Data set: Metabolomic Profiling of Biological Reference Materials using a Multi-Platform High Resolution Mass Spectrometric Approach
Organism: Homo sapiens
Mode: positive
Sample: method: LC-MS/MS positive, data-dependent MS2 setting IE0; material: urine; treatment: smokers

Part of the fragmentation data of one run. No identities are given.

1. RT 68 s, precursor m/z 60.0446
57.0565/6;60.0446/999

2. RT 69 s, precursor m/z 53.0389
50.0155/23;51.0233/73;53.0389/999

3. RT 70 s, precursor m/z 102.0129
60.0446/48;60.9867/37;78.9970/128;87.0678/96;97.0076/999

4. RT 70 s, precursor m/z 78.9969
52.0312/26;53.0025/95;53.0388/48;55.0181/25;56.9650/999;58.5046/26;60.9867/238;67.5099/193;76.5151/272;78.9969/684

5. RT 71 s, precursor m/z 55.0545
51.0234/13;53.0026/163;53.0389/356;55.0546/999

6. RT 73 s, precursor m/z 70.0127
56.9651/999;58.5047/31;67.5100/214

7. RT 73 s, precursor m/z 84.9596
56.9651/999;71.9519/260;84.9597/779

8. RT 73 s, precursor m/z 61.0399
56.9651/33;61.0399/999

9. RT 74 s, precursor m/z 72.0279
51.0163/36;51.5149/73;53.0389/35;55.0546/849;56.0498/22;57.0576/284;58.9981/49;59.5214/150;59.9989/137;60.0217/552;60.5201/999;60.9579/111;60.9955/213;68.5266/63;69.0269/335;69.5253/664;72.0279/673

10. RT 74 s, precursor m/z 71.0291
50.5161/62;58.9981/226;59.5214/999;59.9988/25;60.0217/94;62.0238/23;68.5265/663;69.0267/71;71.0292/767

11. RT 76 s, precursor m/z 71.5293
50.5161/48;55.0546/118;57.0576/40;58.9981/252;59.5214/999;59.9988/48;60.0217/234;60.5201/212;60.9580/30;60.9955/47;62.0241/27;68.5265/539;69.0269/125;69.5252/108;71.5297/166

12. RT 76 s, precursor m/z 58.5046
53.0026/32;56.9651/999

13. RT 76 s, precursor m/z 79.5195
53.0025/37;56.9651/999;58.0654/27;58.5048/34;59.5213/45;60.9866/24;67.5100/226;68.5265/23;71.0291/124;76.5151/218

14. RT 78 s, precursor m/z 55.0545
51.0234/14;53.0026/166;53.0390/375;55.0546/999

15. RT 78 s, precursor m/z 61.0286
56.9651/160;61.0286/999

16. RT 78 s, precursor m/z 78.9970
56.9651/999;58.5049/27;60.9867/105;67.5100/208;76.5152/270;78.9970/192

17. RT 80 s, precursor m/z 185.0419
96.0577/45;185.0421/999

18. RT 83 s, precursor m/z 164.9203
62.9819/106;92.0801/11;111.8613/6;164.9203/999

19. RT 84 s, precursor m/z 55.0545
52.2877/13;53.0026/151;53.0390/383;55.0546/999

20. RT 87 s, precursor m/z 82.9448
55.0546/174;67.9599/14;71.1057/15;76.9640/14;82.9449/999

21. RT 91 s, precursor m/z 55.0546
51.0233/19;53.0026/129;53.0389/330;55.0546/999

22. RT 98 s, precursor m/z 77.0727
59.0626/118;59.0688/906;60.0765/999

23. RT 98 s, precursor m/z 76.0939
58.0654/999;59.0732/976

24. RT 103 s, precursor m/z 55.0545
51.0234/20;53.0025/188;53.0389/379;55.0546/999

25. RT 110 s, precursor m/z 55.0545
51.0232/17;53.0026/173;53.0389/369;55.0546/999

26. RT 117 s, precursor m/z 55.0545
51.0233/16;53.0026/167;53.0389/375;55.0546/999

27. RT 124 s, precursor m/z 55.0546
51.0234/10;53.0026/141;53.0389/367;55.0545/999

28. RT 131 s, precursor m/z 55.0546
51.0234/10;53.0026/136;53.0138/20;53.0389/380;55.0546/999

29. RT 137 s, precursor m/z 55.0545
53.0026/149;53.0390/384;55.0546/999

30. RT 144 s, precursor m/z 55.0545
51.0233/18;53.0026/167;53.0389/348;55.0546/999
